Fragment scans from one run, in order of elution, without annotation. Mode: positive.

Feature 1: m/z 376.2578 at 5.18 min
125.0724 (Intensität 2)
126.0569 (Intensität 2)
191.1198 (Intensität 1)
208.1446 (Intensität 5)
209.1289 (Intensität 20)
210.1314 (Intensität 3)
218.1286 (Intensität 7)
219.1140 (Intensität 3)
274.1907 (Intensität 1)
275.1748 (Intensität 10)
276.1779 (Intensität 1)
292.2011 (Intensität 29)
293.1859 (Intensität 19)
294.1908 (Intensität 2)
302.1850 (Intensität 34)
303.1890 (Intensität 6)
358.2464 (Intensität 3)
376.2578 (Intensität 100)

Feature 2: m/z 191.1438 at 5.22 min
95.0541 (Intensität 3)
103.0572 (Intensität 8)
107.0520 (Intensität 100)
108.0564 (Intensität 4)
121.0668 (Intensität 29)
122.0699 (Intensität 6)
135.0814 (Intensität 11)
149.0988 (Intensität 7)

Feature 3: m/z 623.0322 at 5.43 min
287.9470 (Intensität 5)
289.9431 (Intensität 7)
290.9269 (Intensität 4)
291.9382 (Intensität 4)
329.9578 (Intensität 3)
331.9541 (Intensität 11)
351.9584 (Intensität 11)
353.9567 (Intensität 4)
393.9700 (Intensität 22)
395.9652 (Intensität 4)
413.9768 (Intensität 16)
415.9726 (Intensität 14)
455.9874 (Intensität 20)
457.9840 (Intensität 7)
475.9939 (Intensität 22)
477.9884 (Intensität 38)
478.9850 (Intensität 4)
540.0062 (Intensität 97)
541.0099 (Intensität 12)
558.0165 (Intensität 32)
559.0170 (Intensität 4)
623.0325 (Intensität 100)

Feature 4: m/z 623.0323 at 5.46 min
125.9922 (Intensität 4)
287.9472 (Intensität 4)
289.9421 (Intensität 6)
290.9269 (Intensität 4)
291.9370 (Intensität 5)
329.9593 (Intensität 4)
331.9518 (Intensität 12)
333.9482 (Intensität 5)
351.9598 (Intensität 9)
353.9541 (Intensität 5)
373.9662 (Intensität 4)
393.9692 (Intensität 25)
413.9758 (Intensität 12)
415.9719 (Intensität 16)
455.9866 (Intensität 21)
457.9827 (Intensität 6)
475.9923 (Intensität 23)
477.9884 (Intensität 36)
478.9907 (Intensität 5)
540.0049 (Intensität 100)
541.0062 (Intensität 11)
558.0163 (Intensität 32)
559.0189 (Intensität 4)
623.0316 (Intensität 97)

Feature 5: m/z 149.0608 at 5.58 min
105.0363 (Intensität 100)
106.0364 (Intensität 14)
149.0614 (Intensität 28)

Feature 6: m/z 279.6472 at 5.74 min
104.1096 (Intensität 11)
109.0986 (Intensität 3)
125.0015 (Intensität 18)
131.0038 (Intensität 4)
149.0118 (Intensität 5)
181.0260 (Intensität 14)
184.0737 (Intensität 100)
185.0774 (Intensität 7)
190.9624 (Intensität 9)
192.9577 (Intensität 3)
198.9671 (Intensität 6)
216.9776 (Intensität 19)
228.9823 (Intensität 9)
240.0985 (Intensität 56)
241.1032 (Intensität 5)
246.9860 (Intensität 3)
258.0437 (Intensität 7)

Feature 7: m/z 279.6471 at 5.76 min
104.1095 (Intensität 17)
105.0757 (Intensität 6)
105.1136 (Intensität 8)
112.9911 (Intensität 10)
125.0023 (Intensität 30)
131.0044 (Intensität 4)
135.1160 (Intensität 6)
136.9305 (Intensität 5)
137.0068 (Intensität 5)
147.1171 (Intensität 5)
149.0096 (Intensität 6)
151.0868 (Intensität 5)
163.0151 (Intensität 8)
165.0514 (Intensität 5)
167.0234 (Intensität 11)
172.9532 (Intensität 7)
179.0812 (Intensität 10)
180.9566 (Intensität 6)
181.0265 (Intensität 21)
182.0276 (Intensität 5)
184.0738 (Intensität 100)
185.0744 (Intensität 6)
186.0788 (Intensität 4)
190.9633 (Intensität 20)
203.0532 (Intensität 6)
208.0621 (Intensität 4)
216.1241 (Intensität 5)
216.9801 (Intensität 25)
221.0838 (Intensität 6)
228.9818 (Intensität 8)
240.1005 (Intensität 62)
241.1074 (Intensität 7)
258.0426 (Intensität 7)
271.9560 (Intensität 5)
276.0411 (Intensität 6)

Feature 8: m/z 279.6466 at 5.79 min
104.1092 (Intensität 38)
109.0977 (Intensität 25)
109.1108 (Intensität 29)
110.9872 (Intensität 18)
114.0975 (Intensität 21)
121.1069 (Intensität 21)
133.0658 (Intensität 27)
134.0806 (Intensität 25)
147.0466 (Intensität 17)
149.0167 (Intensität 16)
149.1267 (Intensität 16)
161.1358 (Intensität 34)
165.0588 (Intensität 29)
172.9505 (Intensität 52)
175.1527 (Intensität 17)
183.9158 (Intensität 18)
184.0716 (Intensität 40)
190.9627 (Intensität 91)
192.9569 (Intensität 29)
196.0647 (Intensität 28)
197.0634 (Intensität 17)
202.1003 (Intensität 16)
207.0514 (Intensität 20)
208.9731 (Intensität 20)
210.9693 (Intensität 23)
215.9967 (Intensität 16)
216.9779 (Intensität 23)
219.1497 (Intensität 16)
228.9787 (Intensität 100)
229.9820 (Intensität 20)
236.2394 (Intensität 19)
238.1042 (Intensität 21)
240.0955 (Intensität 41)
246.9910 (Intensität 57)
250.9846 (Intensität 21)

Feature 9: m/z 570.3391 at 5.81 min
104.1091 (Intensität 20)
146.9825 (Intensität 4)
184.0746 (Intensität 100)
185.0767 (Intensität 5)
222.0854 (Intensität 8)
226.0796 (Intensität 7)
256.0923 (Intensität 14)
282.1062 (Intensität 5)
299.1069 (Intensität 8)
300.1109 (Intensität 3)
312.1183 (Intensität 12)
326.1142 (Intensität 4)
354.1613 (Intensität 3)
359.2554 (Intensität 4)
473.1902 (Intensität 4)
483.2415 (Intensität 3)
542.3345 (Intensität 5)

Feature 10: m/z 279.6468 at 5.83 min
104.1082 (Intensität 23)
105.1080 (Intensität 4)
112.9934 (Intensität 11)
121.1021 (Intensität 3)
125.0016 (Intensität 9)
131.0017 (Intensität 5)
136.9328 (Intensität 4)
149.0169 (Intensität 16)
167.0217 (Intensität 10)
172.9534 (Intensität 4)
181.0300 (Intensität 4)
184.0734 (Intensität 100)
185.0772 (Intensität 5)
186.0763 (Intensität 5)
190.9616 (Intensität 12)
192.9537 (Intensität 5)
198.9697 (Intensität 3)
208.9749 (Intensität 3)
210.9653 (Intensität 6)
216.9775 (Intensität 22)
224.1043 (Intensität 5)
228.9792 (Intensität 27)
240.0283 (Intensität 3)
240.1006 (Intensität 18)
244.0227 (Intensität 7)
246.9876 (Intensität 6)
254.9957 (Intensität 3)
258.0416 (Intensität 10)
273.0003 (Intensität 5)
276.0456 (Intensität 4)

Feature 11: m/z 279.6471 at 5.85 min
104.1115 (Intensität 8)
115.9772 (Intensität 5)
118.0909 (Intensität 5)
119.0913 (Intensität 7)
123.0820 (Intensität 5)
124.9983 (Intensität 12)
131.0038 (Intensität 9)
140.1447 (Intensität 5)
143.1378 (Intensität 5)
147.0450 (Intensität 6)
149.0233 (Intensität 31)
150.0284 (Intensität 5)
153.0723 (Intensität 8)
156.0247 (Intensität 5)
162.9464 (Intensität 8)
167.0220 (Intensität 14)
168.1518 (Intensität 5)
172.9528 (Intensität 5)
184.0739 (Intensität 100)
185.0788 (Intensität 7)
186.0744 (Intensität 5)
188.9339 (Intensität 5)
190.9660 (Intensität 24)
198.9676 (Intensität 7)
202.1104 (Intensität 7)
204.1000 (Intensität 4)
210.0804 (Intensität 5)
216.9819 (Intensität 18)
224.1058 (Intensität 15)
228.9793 (Intensität 15)
237.1215 (Intensität 5)
240.1005 (Intensität 10)
240.2701 (Intensität 5)
241.1014 (Intensität 8)
244.0357 (Intensität 6)
259.0607 (Intensität 5)

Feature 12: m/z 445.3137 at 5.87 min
119.0861 (Intensität 13)
136.9231 (Intensität 6)
137.0939 (Intensität 7)
207.0152 (Intensität 6)
299.0952 (Intensität 6)
302.0158 (Intensität 6)
345.2310 (Intensität 5)
351.1147 (Intensität 7)
445.3102 (Intensität 100)

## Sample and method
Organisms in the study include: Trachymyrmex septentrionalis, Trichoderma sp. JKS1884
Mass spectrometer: maXis
Extract: dichloromethane:methanol 2:1
Time: day 0
Treatment: PBS control
Material: ants
Data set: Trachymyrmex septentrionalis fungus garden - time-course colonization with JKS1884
